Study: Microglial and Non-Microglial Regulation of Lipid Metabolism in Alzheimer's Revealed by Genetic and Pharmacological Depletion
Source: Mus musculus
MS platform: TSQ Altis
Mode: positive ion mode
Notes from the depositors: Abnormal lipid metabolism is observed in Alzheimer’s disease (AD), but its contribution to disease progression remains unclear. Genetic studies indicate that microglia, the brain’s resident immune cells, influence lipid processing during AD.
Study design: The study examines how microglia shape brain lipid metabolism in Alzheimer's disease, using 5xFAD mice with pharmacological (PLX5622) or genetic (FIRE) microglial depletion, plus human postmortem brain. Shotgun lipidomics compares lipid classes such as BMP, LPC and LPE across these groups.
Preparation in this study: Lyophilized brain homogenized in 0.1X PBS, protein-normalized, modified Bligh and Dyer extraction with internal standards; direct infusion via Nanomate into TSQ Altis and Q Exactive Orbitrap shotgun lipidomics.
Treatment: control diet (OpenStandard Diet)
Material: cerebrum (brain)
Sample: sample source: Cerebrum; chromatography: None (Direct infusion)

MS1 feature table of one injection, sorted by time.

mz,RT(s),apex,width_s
859.5,82,2.4e5,6
926.3,82,1.8e5,8
645.1,82,1.7e5,6
827.7,83,3.1e5,6
978.9,83,2.6e5,7
667.7,83,2.2e5,9
656.4,83,1.7e5,37
968.8,83,2.6e5,31
962.7,83,2.3e5,25
973.0,83,2.3e5,22
919.8,83,2.0e5,12
979.5,83,1.9e5,13
639.1,83,1.9e5,5
985.3,83,1.8e5,6
624.8,83,1.7e5,5
648.2,83,1.7e5,5
608.6,83,9.9e4,6
999.0,84,3.2e5,9
997.3,84,2.2e5,26
872.0,84,2.2e5,6
954.4,84,2.2e5,12
847.8,84,1.9e5,6
635.9,84,1.3e5,10
726.8,85,2.9e5,5
717.9,85,2.7e5,10
868.4,86,2.8e5,3
877.2,86,2.5e5,28
920.5,86,2.5e5,39
932.5,86,2.4e5,12
960.6,86,2.3e5,14
890.6,86,2.2e5,37
861.2,86,2.2e5,4
887.3,86,2.0e5,26
744.9,87,2.6e5,6
948.7,87,2.4e5,25
686.6,87,2.2e5,20
613.0,87,1.3e5,26
715.6,87,2.8e5,12
904.7,87,2.6e5,7
873.6,87,2.6e5,28
963.0,87,2.2e5,6
962.3,87,1.9e5,6
964.9,87,1.7e5,8
637.8,87,1.6e5,16
628.2,87,1.3e5,24
612.1,87,1.3e5,24
950.8,88,2.3e5,28
910.1,88,2.1e5,33
719.8,88,2.0e5,11
625.5,88,1.8e5,10
650.4,88,1.6e5,24
640.5,88,1.3e5,10
711.9,89,3.3e5,14
691.8,89,2.8e5,24
983.6,89,2.4e5,37
887.8,89,2.3e5,34
977.1,89,2.2e5,40
609.2,89,1.9e5,21
912.9,89,1.9e5,10
657.1,89,1.5e5,11
891.3,90,2.2e5,29
950.4,90,1.9e5,10
622.4,90,1.5e5,34
616.5,90,1.4e5,10
666.7,90,1.4e5,12
610.1,90,1.4e5,16
828.3,91,5.2e5,6
717.3,91,3.4e5,14
907.9,91,2.8e5,9
924.9,91,2.6e5,14
923.8,91,2.5e5,18
930.0,91,2.4e5,22
922.0,91,2.4e5,26
892.2,91,2.3e5,21
957.3,91,2.2e5,53
912.3,91,2.1e5,5
875.3,91,2.1e5,14
629.2,91,2.0e5,14
889.1,91,2.0e5,10
948.2,91,1.9e5,9
952.6,91,1.9e5,24
897.5,91,3.6e5,23
895.6,91,2.7e5,38
862.1,91,2.7e5,10
873.3,91,2.3e5,16
935.0,91,2.3e5,10
990.6,91,2.3e5,14
639.0,91,1.5e5,10
857.1,92,3.0e5,17
863.7,92,2.4e5,14
957.0,92,2.4e5,9
917.9,92,2.1e5,12
871.8,93,2.6e5,8
881.7,93,2.5e5,51
905.5,93,2.5e5,25
955.4,93,2.5e5,18
951.6,93,2.3e5,12
904.2,93,2.1e5,27
925.9,93,2.0e5,6
677.7,93,2.0e5,13
613.7,93,1.8e5,11
686.1,93,1.3e5,14
920.9,94,2.3e5,18
911.5,94,2.2e5,12
867.9,94,2.1e5,20
703.3,94,2.1e5,21
600.9,94,2.0e5,8
966.4,94,2.0e5,14
667.7,94,2.0e5,10
994.7,94,1.9e5,7
611.4,94,1.8e5,14
977.6,94,1.8e5,11
666.2,94,1.4e5,20
748.9,95,8.7e5,18
824.0,95,4.2e5,9
728.6,95,3.2e5,60
625.4,95,2.0e5,14
662.5,95,1.7e5,17
986.7,95,2.3e5,37
660.2,95,1.7e5,7
648.7,95,1.7e5,11
942.9,96,2.5e5,32
987.5,96,2.4e5,17
994.3,96,2.2e5,32
688.2,97,2.5e5,22
998.5,97,2.2e5,13
879.0,98,2.8e5,16
911.9,98,2.4e5,13
892.8,98,2.2e5,22
965.2,98,2.2e5,5
715.0,98,1.7e5,18
652.3,98,1.6e5,6
916.3,99,2.6e5,18
975.1,99,2.2e5,40
908.8,99,2.1e5,10
964.1,99,1.9e5,22
624.2,99,1.8e5,7
750.2,99,7.6e5,7
858.4,99,2.7e5,18
992.6,99,2.3e5,9
949.1,99,2.1e5,7
645.1,99,1.8e5,10
614.1,99,1.4e5,9
730.5,100,7.0e5,46
827.3,100,3.4e5,10
669.5,100,3.3e5,37
973.5,100,2.8e5,26
912.7,100,2.7e5,14
909.5,100,2.6e5,52
954.1,100,2.4e5,7
968.4,100,2.3e5,26
911.0,100,2.3e5,32
678.7,100,2.2e5,15
895.9,100,1.9e5,10
605.1,100,1.8e5,26
658.5,100,1.8e5,49
642.8,100,1.3e5,30
608.1,100,1.2e5,27
729.7,101,2.8e5,13
934.3,101,2.4e5,44
978.0,101,2.3e5,29
996.4,101,2.2e5,13
991.2,101,1.9e5,19
627.8,101,1.4e5,14
946.8,102,2.6e5,26
906.0,102,2.3e5,15
961.5,102,2.3e5,34
921.5,102,2.3e5,22
920.0,102,2.2e5,5
884.3,102,2.2e5,5
927.9,102,2.0e5,6
632.2,102,1.7e5,7
620.5,102,1.3e5,6
710.3,103,8.5e5,6
976.3,103,1.9e5,26
965.5,103,2.4e5,7
621.6,103,1.8e5,16
630.2,103,1.2e5,3
900.2,104,2.7e5,5
986.9,104,2.3e5,12
926.0,104,2.2e5,10
988.8,105,2.0e5,23
958.3,105,1.9e5,4
668.6,105,1.6e5,10
611.6,105,1.2e5,6
903.3,106,2.6e5,51
863.4,106,2.5e5,22
982.2,106,2.3e5,20
956.8,106,2.2e5,10
671.6,106,1.5e5,14
750.5,107,7.4e5,7
853.0,107,2.7e5,10
986.1,107,2.2e5,11
947.9,107,2.1e5,15
604.0,107,1.5e5,6
825.2,107,3.2e5,10
690.3,107,2.9e5,42
921.2,107,2.3e5,5
919.2,107,2.1e5,15
992.9,107,1.7e5,6
